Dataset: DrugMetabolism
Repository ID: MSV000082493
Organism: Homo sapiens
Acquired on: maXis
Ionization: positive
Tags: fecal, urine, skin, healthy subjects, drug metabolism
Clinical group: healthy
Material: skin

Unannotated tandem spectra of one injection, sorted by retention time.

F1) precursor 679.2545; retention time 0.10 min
(123.084;53)
(282.018;40)
(296.102;59)
(334.204;47)
(337.104;580)
(338.104;96)
(365.136;1000)
(366.135;280)
(379.983;38)
(383.080;38)
(406.982;62)
(413.987;47)
(436.880;47)
(474.455;47)
(504.435;47)
(518.757;42)
(532.985;55)
(609.072;42)

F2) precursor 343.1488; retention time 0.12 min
(86.026;51)
(105.029;317)
(145.955;57)
(149.056;48)
(163.073;1000)
(164.072;139)
(213.935;40)
(231.020;67)
(242.035;63)
(245.116;59)
(283.038;49)
(283.187;46)
(288.833;69)
(306.021;44)
(331.214;40)
(337.947;61)
(341.276;49)
(343.150;53)

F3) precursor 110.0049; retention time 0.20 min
(82.008;697)
(83.008;157)
(86.003;70)
(86.988;1000)
(93.042;43)
(96.984;145)
(98.010;86)
(100.020;853)
(100.130;41)
(101.020;45)
(105.000;787)
(110.003;628)

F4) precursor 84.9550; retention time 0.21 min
(79.003;36)
(84.953;1000)

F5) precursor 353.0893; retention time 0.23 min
(85.024;284)
(127.037;298)
(163.056;133)
(183.052;229)
(191.036;344)
(192.055;248)
(200.046;190)
(201.063;145)
(203.037;158)
(204.037;140)
(242.058;245)
(245.047;252)
(263.061;337)
(264.075;408)
(272.062;1000)
(273.080;392)
(275.064;183)
(281.070;470)

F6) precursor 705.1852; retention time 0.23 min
(203.053;51)
(272.065;26)
(281.071;64)
(362.099;186)
(365.106;1000)
(366.109;153)
(533.154;43)
(543.134;27)
(705.188;256)

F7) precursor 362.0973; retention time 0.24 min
(85.024;161)
(127.035;365)
(145.046;477)
(163.057;260)
(182.036;86)
(183.045;128)
(185.040;512)
(191.038;297)
(192.053;168)
(200.041;338)
(203.052;1000)
(209.051;114)
(263.057;165)
(264.078;81)
(272.065;226)
(273.081;228)
(281.070;553)
(362.093;110)

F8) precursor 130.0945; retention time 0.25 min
(84.039;99)
(84.078;17)
(112.083;730)
(113.082;19)
(130.094;1000)

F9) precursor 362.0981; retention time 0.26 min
(85.023;338)
(127.034;295)
(145.046;517)
(146.050;85)
(163.059;778)
(182.080;237)
(185.040;523)
(191.039;321)
(200.038;297)
(203.051;1000)
(209.044;110)
(261.029;86)
(263.057;112)
(264.068;116)
(272.065;504)
(273.082;150)
(281.074;403)
(362.098;294)

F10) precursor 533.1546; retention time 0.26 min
(127.036;104)
(145.046;76)
(191.041;75)
(200.044;100)
(209.052;68)
(263.059;83)
(272.067;224)
(273.079;48)
(281.069;560)
(282.076;51)
(291.039;53)
(353.092;149)
(354.108;234)
(355.104;134)
(362.097;1000)
(363.097;146)
(441.092;47)
(443.122;216)

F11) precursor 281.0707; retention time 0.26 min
(97.027;93)
(120.069;91)
(124.035;95)
(155.024;204)
(158.991;168)
(170.031;186)
(182.033;141)
(185.971;109)
(191.037;553)
(192.056;292)
(200.043;1000)
(201.046;104)
(207.016;159)
(209.049;306)
(219.017;218)
(262.125;145)
(279.038;356)
(281.074;175)

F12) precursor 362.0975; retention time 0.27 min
(85.024;353)
(127.036;650)
(145.047;707)
(155.024;124)
(163.061;686)
(185.040;354)
(191.035;129)
(192.035;99)
(200.042;480)
(203.052;1000)
(209.047;123)
(219.015;110)
(272.066;290)
(273.077;123)
(279.037;135)
(281.071;732)
(325.117;129)
(362.098;212)

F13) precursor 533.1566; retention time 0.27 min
(145.049;41)
(170.997;33)
(191.038;59)
(200.042;128)
(261.028;46)
(264.074;47)
(272.063;241)
(273.084;33)
(277.003;58)
(281.071;222)
(337.108;54)
(353.093;165)
(354.109;78)
(361.078;37)
(362.097;1000)
(363.102;138)
(397.056;43)
(443.120;94)

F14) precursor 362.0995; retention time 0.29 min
(85.025;221)
(97.024;333)
(127.036;685)
(145.049;427)
(163.071;858)
(164.082;132)
(182.030;119)
(185.041;348)
(191.038;701)
(200.043;591)
(201.009;147)
(203.050;972)
(219.015;150)
(261.027;195)
(272.065;221)
(279.033;277)
(281.071;1000)
(362.096;320)

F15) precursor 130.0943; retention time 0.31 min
(84.039;170)
(84.075;25)
(92.007;27)
(111.102;26)
(112.083;793)
(119.012;28)
(128.021;19)
(130.094;1000)

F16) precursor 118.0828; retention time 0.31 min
(91.016;105)
(91.861;96)
(99.002;47)
(118.083;1000)

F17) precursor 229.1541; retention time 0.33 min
(105.032;47)
(116.068;32)
(130.048;50)
(141.013;23)
(142.083;92)
(144.957;26)
(149.057;115)
(162.968;39)
(167.053;21)
(169.040;36)
(170.035;23)
(179.054;22)
(182.026;21)
(184.107;50)
(196.058;29)
(211.097;64)
(224.967;18)
(229.154;1000)

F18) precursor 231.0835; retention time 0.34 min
(101.055;33)
(102.948;33)
(105.028;63)
(113.959;96)
(131.974;52)
(142.998;33)
(149.055;37)
(157.984;42)
(158.001;43)
(166.048;52)
(186.034;49)
(189.042;46)
(196.059;58)
(204.010;38)
(204.979;35)
(205.035;68)
(214.109;49)
(231.084;1000)

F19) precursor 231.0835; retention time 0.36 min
(88.004;81)
(139.994;70)
(142.982;62)
(155.003;76)
(156.980;65)
(159.049;65)
(167.081;112)
(172.090;81)
(175.118;68)
(185.039;76)
(188.133;65)
(191.037;73)
(197.018;104)
(198.971;73)
(201.978;86)
(206.997;65)
(212.103;78)
(231.084;1000)

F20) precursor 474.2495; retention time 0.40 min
(86.092;148)
(132.099;1000)
(133.100;117)
(163.073;330)
(175.118;42)
(212.989;33)
(249.052;35)
(252.011;38)
(261.108;92)
(303.026;38)
(312.961;42)
(337.103;145)
(338.116;68)
(339.107;42)
(354.004;45)
(358.100;35)
(366.139;37)
(442.110;42)

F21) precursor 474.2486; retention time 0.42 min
(86.090;130)
(132.098;1000)
(133.096;53)
(134.039;40)
(149.052;82)
(163.075;192)
(181.078;50)
(211.919;43)
(233.066;42)
(238.908;40)
(261.109;60)
(268.072;43)
(309.078;66)
(322.101;48)
(337.112;108)
(338.113;119)
(345.083;50)
(363.102;43)

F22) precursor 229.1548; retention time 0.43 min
(86.061;26)
(105.029;35)
(110.107;39)
(132.097;65)
(142.048;31)
(142.085;71)
(149.057;265)
(162.030;25)
(167.973;29)
(173.020;33)
(178.961;27)
(184.058;25)
(185.041;28)
(188.050;27)
(197.058;37)
(211.094;120)
(212.100;25)
(229.155;1000)

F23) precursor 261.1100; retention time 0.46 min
(109.029;39)
(119.956;31)
(128.040;48)
(129.043;35)
(145.987;41)
(148.054;48)
(158.009;32)
(176.035;33)
(190.996;28)
(217.088;28)
(217.940;42)
(218.939;35)
(225.125;54)
(239.061;47)
(245.079;29)
(250.984;39)
(259.112;31)
(261.109;1000)

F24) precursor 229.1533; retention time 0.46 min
(110.069;28)
(113.965;41)
(128.954;29)
(134.966;28)
(149.056;157)
(163.935;27)
(166.052;40)
(167.966;30)
(170.117;31)
(171.079;25)
(182.021;28)
(186.954;31)
(198.909;28)
(205.986;27)
(211.095;37)
(215.026;42)
(219.008;32)
(229.154;1000)

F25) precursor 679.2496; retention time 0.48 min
(225.929;57)
(249.095;41)
(259.013;50)
(285.081;48)
(314.966;74)
(337.105;653)
(338.110;253)
(342.996;58)
(345.042;42)
(356.934;46)
(365.137;1000)
(366.135;304)
(367.130;50)
(454.069;50)
(480.525;44)
(500.929;44)
(544.981;50)
(565.525;41)

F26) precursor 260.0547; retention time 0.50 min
(84.039;244)
(131.971;168)
(133.981;229)
(145.052;176)
(154.074;176)
(167.017;206)
(169.084;168)
(171.117;168)
(180.112;260)
(185.014;328)
(188.027;260)
(192.070;229)
(193.195;206)
(210.042;198)
(231.006;214)
(237.028;321)
(245.110;176)
(260.055;1000)

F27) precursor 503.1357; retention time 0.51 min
(184.026;31)
(229.087;25)
(233.079;22)
(252.967;24)
(260.055;25)
(261.113;46)
(270.988;23)
(283.031;37)
(289.026;22)
(291.012;22)
(341.082;291)
(343.093;33)
(345.969;20)
(405.712;20)
(407.166;22)
(417.027;21)
(451.099;27)
(503.137;1000)

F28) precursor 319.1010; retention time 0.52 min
(84.075;163)
(125.020;166)
(149.053;110)
(151.060;110)
(157.046;1000)
(204.005;153)
(215.001;120)
(224.064;106)
(228.006;106)
(235.050;133)
(240.081;86)
(244.068;100)
(244.993;90)
(257.049;116)
(260.067;289)
(273.048;96)
(289.065;183)
(289.096;106)

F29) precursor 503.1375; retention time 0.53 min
(157.042;25)
(177.021;41)
(191.078;20)
(199.042;22)
(255.037;20)
(260.052;23)
(271.054;41)
(323.081;22)
(324.077;28)
(330.058;30)
(340.047;24)
(341.085;237)
(342.090;71)
(346.131;23)
(358.101;24)
(388.047;23)
(417.118;27)
(503.137;1000)

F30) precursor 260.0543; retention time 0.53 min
(98.982;352)
(125.994;261)
(130.996;227)
(133.964;250)
(135.037;352)
(135.855;239)
(145.049;227)
(146.971;284)
(167.069;318)
(173.010;1000)
(173.986;250)
(190.007;330)
(191.038;295)
(194.017;227)
(213.967;273)
(225.050;330)
(248.973;261)
(260.054;818)

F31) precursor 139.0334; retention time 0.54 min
(97.985;121)
(111.039;63)
(129.048;60)
(139.034;1000)

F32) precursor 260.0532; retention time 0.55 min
(87.078;702)
(98.982;532)
(116.987;638)
(145.052;617)
(163.045;489)
(189.035;575)
(191.026;575)
(217.028;787)
(217.984;809)
(219.021;1000)
(223.051;553)
(226.987;553)
(231.029;511)
(231.053;489)
(233.108;596)
(237.024;702)
(247.005;617)
(260.057;936)

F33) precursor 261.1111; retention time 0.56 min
(85.023;63)
(87.047;26)
(98.973;27)
(115.088;23)
(139.077;22)
(140.026;25)
(145.042;24)
(159.021;30)
(188.069;40)
(190.063;21)
(191.017;31)
(198.148;23)
(204.101;22)
(230.094;23)
(234.990;31)
(236.996;28)
(246.002;22)
(261.109;1000)

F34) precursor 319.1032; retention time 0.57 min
(85.023;120)
(109.020;37)
(125.019;104)
(139.033;55)
(141.089;39)
(145.047;54)
(149.058;57)
(150.062;81)
(151.066;78)
(157.047;1000)
(158.051;134)
(169.047;48)
(215.057;55)
(260.053;96)
(271.051;48)
(283.089;41)
(317.089;37)
(317.124;104)

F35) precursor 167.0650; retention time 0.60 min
(84.954;37)
(95.083;34)
(102.965;30)
(120.037;30)
(120.077;1000)
(120.982;29)
(121.064;26)
(121.081;118)
(122.065;29)
(123.041;24)
(125.982;53)
(131.049;50)
(144.000;27)
(144.998;26)
(146.022;23)
(149.016;23)
(149.056;89)
(167.066;130)

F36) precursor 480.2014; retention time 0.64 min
(103.041;40)
(113.094;28)
(120.077;286)
(121.080;38)
(149.058;31)
(166.084;1000)
(167.086;174)
(233.078;48)
(236.982;26)
(267.150;35)
(300.003;29)
(301.091;29)
(336.096;29)
(337.103;178)
(362.968;27)
(365.948;28)
(376.062;54)
(435.139;31)

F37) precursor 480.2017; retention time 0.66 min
(120.083;247)
(147.088;41)
(149.056;134)
(166.055;56)
(166.084;1000)
(167.085;88)
(188.074;45)
(224.916;38)
(233.077;38)
(249.054;43)
(260.941;56)
(261.111;60)
(281.970;73)
(326.977;38)
(328.078;43)
(337.040;46)
(337.104;182)
(372.911;40)

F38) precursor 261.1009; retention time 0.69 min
(122.059;518)
(174.098;589)
(179.003;536)
(183.025;482)
(186.935;571)
(188.068;518)
(196.962;1000)
(203.051;428)
(209.021;411)
(215.093;286)
(223.045;411)
(229.074;357)
(234.990;411)
(242.931;411)
(244.075;464)
(259.063;303)

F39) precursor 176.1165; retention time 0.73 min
(84.955;102)
(93.014;105)
(95.060;91)
(130.997;79)
(143.068;82)
(149.004;53)
(150.011;53)
(156.979;73)
(157.083;85)
(167.022;56)
(176.118;1000)

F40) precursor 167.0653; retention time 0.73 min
(84.953;143)
(105.034;120)
(120.077;229)
(121.046;75)
(121.078;101)
(123.041;34)
(125.933;43)
(125.987;111)
(134.038;83)
(138.995;43)
(150.049;54)
(152.041;62)
(161.066;51)
(163.024;83)
(167.065;1000)

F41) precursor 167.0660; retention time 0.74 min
(84.956;84)
(91.935;56)
(95.083;32)
(105.028;172)
(120.078;70)
(127.078;56)
(142.965;43)
(143.992;41)
(144.963;45)
(145.020;63)
(149.055;32)
(154.036;50)
(163.027;100)
(164.028;52)
(164.999;54)
(167.067;1000)

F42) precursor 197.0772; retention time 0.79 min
(105.035;74)
(128.082;80)
(135.076;55)
(136.916;74)
(137.041;49)
(145.017;55)
(148.046;61)
(151.937;74)
(153.054;117)
(168.079;86)
(172.976;92)
(180.067;55)
(190.959;68)
(194.966;68)
(197.078;1000)

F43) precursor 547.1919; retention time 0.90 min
(233.077;136)
(277.048;21)
(337.105;1000)
(338.110;141)
(399.876;22)

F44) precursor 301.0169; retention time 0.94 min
(116.034;44)
(139.036;35)
(169.065;39)
(180.053;42)
(182.971;36)
(186.087;210)
(204.031;36)
(209.055;44)
(221.057;1000)
(222.058;159)
(223.052;145)
(224.046;38)
(241.040;36)
(242.111;36)
(283.020;36)
(299.111;48)
(299.152;57)
(301.020;72)

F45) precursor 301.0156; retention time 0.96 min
(89.021;33)
(114.934;51)
(151.038;29)
(168.059;27)
(185.084;53)
(186.091;112)
(187.090;45)
(218.019;26)
(221.058;1000)
(222.061;92)
(223.068;75)
(224.052;33)
(231.045;29)
(234.962;26)
(236.961;27)
(279.051;35)
(281.176;27)
(301.014;158)

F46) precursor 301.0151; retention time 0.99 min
(157.082;59)
(185.082;41)
(186.089;152)
(205.037;31)
(220.046;28)
(221.058;1000)
(222.060;92)
(223.057;178)
(225.040;33)
(256.028;21)
(301.019;137)

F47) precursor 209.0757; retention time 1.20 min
(77.031;79)
(105.029;307)
(109.097;44)
(121.945;49)
(125.095;54)
(149.030;44)
(149.057;1000)
(159.955;91)
(162.084;42)
(165.084;59)
(179.047;69)
(181.924;49)
(184.984;49)
(186.932;64)
(193.120;54)
(209.077;558)

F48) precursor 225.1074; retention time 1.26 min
(105.026;60)
(109.098;73)
(123.108;57)
(127.078;73)
(136.928;73)
(159.965;124)
(160.966;73)
(167.032;76)
(167.058;70)
(182.949;136)
(183.925;70)
(185.981;79)
(201.972;70)
(207.983;51)
(208.095;67)
(213.963;105)
(225.108;1000)

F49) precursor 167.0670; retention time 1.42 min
(84.955;225)
(105.031;129)
(106.035;88)
(125.982;50)
(133.065;146)
(140.989;76)
(143.128;67)
(143.992;88)
(145.017;61)
(146.992;61)
(148.976;64)
(151.076;56)
(152.039;82)
(156.957;67)
(157.997;96)
(161.008;79)
(163.027;137)
(167.069;1000)

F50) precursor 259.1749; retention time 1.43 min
(96.045;528)
(184.981;695)
(215.029;500)
(223.052;1000)
(235.027;500)
(243.218;528)
(251.084;472)

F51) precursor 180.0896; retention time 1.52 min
(118.936;31)
(120.047;53)
(125.093;39)
(126.966;31)
(133.019;31)
(133.092;36)
(143.076;31)
(143.104;74)
(144.061;82)
(156.041;52)
(159.087;38)
(161.057;85)
(162.080;55)
(163.073;38)
(171.085;1000)
(173.052;31)
(173.825;61)
(180.090;822)

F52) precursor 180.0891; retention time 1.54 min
(118.056;36)
(125.099;47)
(127.002;25)
(139.949;25)
(143.054;32)
(143.102;31)
(143.118;32)
(144.061;40)
(155.036;22)
(161.040;22)
(162.079;33)
(165.050;33)
(170.169;22)
(170.895;22)
(171.084;1000)
(172.084;66)
(172.847;37)
(180.089;555)

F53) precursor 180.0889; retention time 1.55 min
(133.055;29)
(135.041;24)
(143.106;52)
(144.058;56)
(153.075;21)
(156.038;21)
(157.971;35)
(161.060;74)
(162.077;47)
(171.083;1000)
(180.089;488)

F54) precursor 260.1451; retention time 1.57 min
(99.039;47)
(125.092;159)
(132.096;63)
(143.106;337)
(155.066;42)
(158.971;55)
(160.953;53)
(162.074;55)
(162.988;50)
(171.083;654)
(176.982;47)
(180.089;1000)
(205.017;44)
(231.034;44)
(235.083;52)
(239.077;45)
(243.028;94)
(253.148;50)

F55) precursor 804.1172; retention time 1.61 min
(180.951;41)
(183.041;52)
(183.098;1000)
(184.097;129)
(201.005;61)
(401.478;48)
(438.999;54)
(474.045;41)
(539.985;50)
(545.893;48)
(547.955;70)
(568.477;68)
(633.926;70)
(644.017;207)
(648.028;39)
(656.986;52)
(682.774;46)
(710.876;46)

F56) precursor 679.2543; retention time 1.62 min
(301.086;65)
(337.106;605)
(338.102;114)
(339.095;78)
(350.880;49)
(353.913;57)
(365.137;1000)
(366.138;257)
(367.143;53)
(368.327;49)
(431.939;51)
(432.892;44)
(499.151;46)
(516.824;57)
(529.491;82)
(582.177;46)
(599.671;44)
(651.712;68)

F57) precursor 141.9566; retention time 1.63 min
(83.045;73)
(85.059;73)
(88.015;79)
(90.944;140)
(97.098;280)
(97.983;67)
(107.083;449)
(109.038;131)
(113.934;70)
(118.042;324)
(121.046;93)
(125.093;1000)
(126.031;96)
(127.047;335)
(128.045;64)
(129.953;61)
(130.057;61)
(136.949;93)

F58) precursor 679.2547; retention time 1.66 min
(175.117;44)
(331.209;60)
(337.105;499)
(338.108;84)
(365.139;1000)
(366.140;234)
(409.059;50)
(434.454;39)
(454.942;47)
(476.084;39)
(485.057;39)
(504.616;47)
(530.338;47)
(566.174;35)
(570.572;65)
(572.035;42)
(584.420;47)
(622.022;65)

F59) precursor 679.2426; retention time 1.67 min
(162.130;42)
(231.137;44)
(277.968;27)
(289.932;37)
(308.021;27)
(337.105;339)
(338.107;88)
(339.947;33)
(350.941;30)
(355.138;30)
(365.135;1000)
(366.140;199)
(367.143;33)
(387.034;35)
(448.034;28)
(456.046;40)
(495.067;37)
(560.148;31)

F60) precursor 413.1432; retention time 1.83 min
(85.023;91)
(149.061;74)
(192.976;115)
(205.038;77)
(225.111;192)
(250.074;74)
(251.091;104)
(253.002;74)
(266.106;94)
(283.033;94)
(312.988;101)
(320.989;71)
(324.123;178)
(334.098;94)
(357.261;84)
(365.099;84)
(389.139;91)
(413.140;1000)

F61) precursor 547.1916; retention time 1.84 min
(233.079;102)
(234.080;48)
(235.095;27)
(267.042;24)
(279.078;27)
(301.067;20)
(335.025;31)
(335.964;28)
(337.058;28)
(337.105;1000)
(338.108;229)
(345.995;23)
(404.110;28)
(405.090;25)
(418.832;22)
(435.932;20)
(456.048;35)
(469.124;22)

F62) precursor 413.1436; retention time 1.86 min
(149.051;72)
(194.072;45)
(209.052;40)
(224.926;43)
(250.077;50)
(251.092;106)
(253.073;61)
(255.120;47)
(255.180;63)
(267.052;43)
(268.267;81)
(279.993;41)
(283.120;41)
(285.994;49)
(303.796;63)
(326.882;47)
(398.109;45)
(413.141;1000)

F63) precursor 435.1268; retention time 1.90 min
(151.038;86)
(165.054;60)
(173.043;62)
(193.054;72)
(227.054;89)
(228.966;79)
(229.982;67)
(233.081;96)
(234.076;74)
(261.111;101)
(268.043;58)
(269.098;65)
(303.085;1000)
(304.086;141)
(306.099;74)
(344.057;60)
(346.055;70)
(381.116;60)

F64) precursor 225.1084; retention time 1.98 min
(98.973;98)
(112.079;89)
(139.106;144)
(147.047;69)
(149.056;63)
(151.092;61)
(151.113;63)
(154.923;72)
(155.040;69)
(159.008;63)
(159.966;81)
(165.056;61)
(170.998;58)
(182.984;63)
(183.025;61)
(207.107;63)
(209.248;66)
(225.109;1000)

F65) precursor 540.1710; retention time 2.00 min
(151.038;68)
(161.032;70)
(163.049;59)
(197.077;162)
(223.099;110)
(225.107;304)
(275.049;66)
(287.084;75)
(288.117;61)
(303.089;340)
(304.091;108)
(327.175;61)
(337.107;1000)
(338.103;164)
(411.018;89)
(435.128;204)
(482.176;96)
(524.214;63)

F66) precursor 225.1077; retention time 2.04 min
(99.039;33)
(105.028;30)
(133.056;29)
(136.929;32)
(140.048;32)
(149.120;62)
(163.940;29)
(184.956;48)
(185.043;52)
(186.057;45)
(189.131;33)
(196.992;30)
(197.036;39)
(207.098;138)
(207.135;39)
(209.155;45)
(210.995;30)
(225.110;1000)

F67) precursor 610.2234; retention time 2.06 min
(159.075;108)
(163.037;130)
(176.102;222)
(177.107;73)
(267.123;130)
(297.132;78)
(299.147;76)
(303.084;1000)
(304.092;204)
(315.047;69)
(337.112;80)
(357.121;66)
(365.138;78)
(389.085;66)
(431.100;69)
(435.130;270)
(526.078;66)
(607.202;92)

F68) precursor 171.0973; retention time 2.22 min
(100.986;75)
(102.942;51)
(102.964;44)
(105.028;57)
(126.023;42)
(131.048;44)
(131.999;49)
(135.080;82)
(137.032;49)
(138.035;44)
(142.055;234)
(146.042;62)
(148.015;42)
(151.065;59)
(151.087;42)
(160.070;51)
(169.047;59)
(171.096;1000)

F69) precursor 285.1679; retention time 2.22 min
(105.031;73)
(108.955;60)
(125.023;60)
(134.975;71)
(147.028;128)
(154.062;106)
(160.093;76)
(166.059;92)
(178.028;62)
(181.032;65)
(189.041;82)
(211.055;82)
(221.057;90)
(253.086;71)
(270.084;68)
(279.058;68)
(283.152;147)
(285.168;1000)

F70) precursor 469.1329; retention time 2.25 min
(135.045;76)
(167.068;321)
(185.080;108)
(194.103;72)
(255.120;93)
(261.109;285)
(267.125;61)
(267.150;74)
(281.080;68)
(304.178;78)
(313.122;72)
(319.057;91)
(341.204;65)
(370.126;68)
(397.101;65)
(407.137;93)
(407.187;99)
(469.132;1000)

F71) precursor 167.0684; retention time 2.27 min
(84.953;35)
(105.030;106)
(107.082;26)
(111.075;40)
(120.977;25)
(123.040;31)
(125.983;63)
(139.107;26)
(141.090;29)
(143.964;26)
(144.038;33)
(145.032;45)
(149.060;64)
(151.035;29)
(155.063;46)
(163.025;86)
(167.067;1000)

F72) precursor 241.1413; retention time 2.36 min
(99.040;38)
(117.066;37)
(127.072;48)
(133.031;50)
(135.083;100)
(141.088;38)
(155.070;68)
(165.088;38)
(166.048;47)
(185.992;77)
(188.067;43)
(207.124;37)
(216.919;47)
(222.125;43)
(223.133;45)
(225.151;80)
(227.023;53)
(241.139;1000)

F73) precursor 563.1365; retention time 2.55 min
(133.082;93)
(181.045;116)
(249.074;124)
(251.126;269)
(263.120;68)
(291.102;71)
(308.129;61)
(325.105;58)
(335.141;76)
(337.104;468)
(338.109;93)
(353.166;123)
(365.083;172)
(387.136;201)
(388.139;111)
(418.040;63)
(483.193;56)
(563.139;1000)

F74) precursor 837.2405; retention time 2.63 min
(156.009;128)
(249.111;83)
(267.122;46)
(285.021;1000)
(286.023;117)
(287.019;314)
(288.021;27)
(575.207;25)
